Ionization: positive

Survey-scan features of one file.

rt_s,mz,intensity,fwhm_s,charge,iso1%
247,658.583,6.7e4,2,-,-
247,654.600,6.6e4,1,-,-
247,555.178,6.4e4,2,-,-
247,661.411,6.3e4,2,-,-
247,642.194,6.3e4,1,-,-
247,658.987,6.2e4,2,-,-
247,550.819,5.5e4,2,-,-
247,828.004,5.2e4,1,-,-
247,828.744,4.8e4,1,-,-
247,560.685,4.3e4,1,-,-
247,555.320,4.0e4,1,-,-
247,661.788,3.4e4,2,-,-
247,660.186,3.1e4,1,-,-
247,559.822,2.9e4,2,-,-
247,667.793,7.7e4,2,-,-
247,561.346,7.4e4,3,3,99
247,663.191,6.9e4,2,-,-
247,562.824,6.9e4,2,1,57
247,663.391,6.8e4,2,-,-
247,679.412,6.5e4,7,-,-
247,670.795,6.3e4,2,-,-
247,662.390,6.1e4,2,-,-
247,671.394,6.0e4,3,-,-
247,668.794,5.5e4,2,-,-
247,668.995,5.1e4,2,-,-
247,662.991,4.9e4,2,-,-
247,556.323,4.8e4,2,-,-
247,557.321,4.2e4,2,-,-
247,669.191,3.8e4,1,-,-
247,677.996,3.8e4,2,-,-
247,568.331,3.7e4,2,-,-
247,680.000,7.1e4,2,-,-
247,563.009,6.9e4,2,-,-
247,676.196,6.5e4,2,-,-
247,674.016,6.5e4,2,-,-
247,243.149,6.4e4,3,-,-
247,568.537,6.3e4,2,-,-
247,665.215,6.0e4,2,-,-
247,570.187,6.0e4,2,3,96
247,562.532,5.6e4,1,-,-
247,676.595,5.4e4,2,-,-
247,839.752,4.8e4,2,-,-
247,855.517,4.6e4,6,-,-
247,677.799,4.4e4,2,-,-
247,675.993,3.9e4,1,-,-
247,667.989,3.8e4,1,-,-
247,570.831,3.6e4,1,-,-
247,671.596,2.9e4,1,-,-
247,802.479,2.5e4,2,-,-
248,684.619,7.5e4,1,-,-
248,569.184,7.1e4,3,3,151
248,685.203,6.6e4,2,-,-
248,679.600,6.4e4,2,1,63
248,677.399,6.2e4,2,-,-
248,560.341,6.0e4,5,-,-
248,574.332,5.8e4,2,-,-
248,848.027,5.6e4,2,2,167
248,685.400,5.5e4,2,-,-
248,577.336,5.4e4,2,-,-
248,849.266,5.4e4,1,2,143
248,680.401,5.1e4,2,-,-
248,578.337,5.0e4,2,-,-
248,567.329,4.9e4,1,-,-
248,684.800,4.1e4,1,-,-
248,850.754,4.1e4,1,-,-
248,563.670,3.7e4,2,-,-
248,588.853,7.3e4,2,-,-
248,570.686,7.0e4,3,-,-
248,687.630,6.8e4,2,-,-
248,687.833,6.5e4,2,-,-
248,567.681,6.5e4,2,-,-
248,582.694,6.3e4,2,-,-
248,584.840,6.0e4,2,2,86
248,684.999,5.5e4,2,-,-
248,688.403,5.2e4,2,-,-
248,691.633,4.8e4,2,-,-
248,694.203,4.8e4,1,-,-
248,686.402,4.8e4,2,-,-
248,575.681,4.5e4,1,-,-
248,689.601,4.5e4,2,-,-
248,686.601,3.9e4,2,-,-
248,687.427,3.7e4,2,-,-
248,516.315,3.3e4,8,-,-
248,871.522,7.6e4,2,-,-
248,587.546,7.4e4,2,-,-
248,696.431,7.3e4,2,-,-
248,697.413,6.2e4,2,1,64
248,696.634,6.2e4,2,-,-
248,583.842,6.2e4,3,-,-
248,881.544,6.1e4,2,-,-
248,588.339,5.9e4,2,-,-
248,706.417,5.7e4,2,-,-
248,694.006,5.7e4,2,-,-
248,697.611,5.6e4,1,-,-
248,693.804,5.5e4,2,-,-
248,701.431,5.3e4,2,-,-
248,700.439,5.2e4,2,-,-
248,870.037,4.7e4,1,-,-
248,703.013,4.5e4,2,-,-
248,689.402,4.4e4,2,-,-
248,353.217,3.1e4,6,-,-
248,881.297,7.3e4,2,-,-
248,892.555,6.9e4,2,-,-
248,711.032,6.9e4,2,-,-
248,589.698,6.8e4,2,2,67
248,582.184,6.7e4,2,-,-
248,706.218,6.4e4,2,-,-
248,598.348,5.8e4,2,-,-
248,589.342,5.6e4,2,2,87
248,871.774,5.6e4,2,-,-
248,711.417,5.4e4,2,-,-
248,711.613,5.2e4,2,-,-
248,882.786,5.1e4,2,-,-
248,702.614,5.0e4,1,-,-
248,702.809,4.9e4,2,-,-
248,702.413,4.5e4,3,-,-
248,590.554,4.2e4,2,-,-
248,704.215,3.3e4,1,-,-
248,287.177,3.1e4,3,-,-
249,723.440,7.0e4,6,-,-
249,243.152,6.9e4,3,-,-
249,719.225,6.7e4,2,-,-
249,177.111,6.6e4,7,-,-
249,599.349,6.1e4,2,-,-
249,892.302,5.9e4,2,-,-
249,605.850,5.6e4,2,-,-
249,893.790,4.9e4,2,-,-
249,199.125,4.7e4,8,-,-
249,503.309,4.5e4,9,-,-
249,600.346,4.2e4,2,-,-
249,704.015,3.8e4,1,-,-
249,715.420,3.8e4,2,-,-
249,494.300,3.5e4,5,-,-
249,450.275,2.4e4,3,-,-
249,726.656,7.6e4,2,-,-
249,605.210,6.6e4,2,-,-
249,903.308,6.1e4,2,2,71
249,610.355,6.0e4,2,-,-
249,717.243,5.9e4,2,-,-
249,726.053,5.9e4,2,-,-
249,720.421,5.5e4,1,-,-
249,606.851,5.4e4,2,2,79
249,133.085,5.3e4,8,-,-
249,604.705,5.2e4,2,-,-
249,606.559,5.2e4,2,-,-
249,904.543,5.0e4,2,-,-
249,309.190,4.9e4,7,-,-
249,603.057,4.7e4,1,-,-
249,720.026,3.9e4,1,-,-
249,716.021,3.7e4,2,-,-
249,729.429,3.7e4,1,-,-
249,472.288,2.8e4,3,-,-
249,735.461,7.6e4,2,-,-
249,615.388,7.4e4,2,-,-
249,604.363,6.0e4,2,-,-
249,531.614,5.9e4,2,-,-
249,914.316,5.9e4,2,-,-
249,903.559,5.6e4,2,-,-
249,607.037,5.2e4,2,-,-
249,734.856,4.9e4,2,-,-
249,915.557,4.9e4,2,-,-
249,722.848,4.7e4,1,-,-
249,729.231,4.4e4,1,-,-
249,538.333,4.4e4,4,-,-
249,459.279,2.5e4,6,-,-
250,634.889,7.6e4,3,3,62
250,625.363,7.2e4,2,2,44
250,744.265,6.5e4,2,-,-
250,611.710,6.3e4,1,-,-
250,745.256,6.1e4,2,-,-
250,626.720,5.5e4,2,2,117
250,627.868,5.4e4,2,-,-
250,619.216,5.4e4,2,2,80
250,754.064,5.4e4,2,-,-
250,925.573,5.2e4,2,-,-
250,925.321,5.2e4,2,-,-
250,619.865,4.8e4,2,-,-
250,538.048,4.7e4,2,-,-
250,531.764,4.6e4,1,-,-
250,741.437,4.3e4,1,-,-
250,740.455,4.2e4,2,-,-
250,926.812,3.9e4,2,-,-
250,528.615,3.4e4,1,-,-
250,758.447,3.0e4,2,-,-
250,744.653,7.3e4,2,-,-
250,626.368,6.8e4,3,2,66
250,745.852,6.3e4,2,-,-
250,623.385,6.1e4,2,-,-
250,754.853,5.4e4,2,-,-
250,753.076,5.1e4,2,-,-
250,628.868,5.0e4,1,2,85
250,936.325,5.0e4,2,-,-
250,632.368,4.8e4,1,-,-
250,635.872,4.8e4,2,2,107
250,752.469,4.7e4,2,-,-
250,550.343,4.7e4,2,-,-
250,535.460,4.5e4,1,-,-
250,543.772,4.5e4,2,-,-
250,937.822,4.2e4,1,-,-
250,635.079,4.2e4,1,-,-
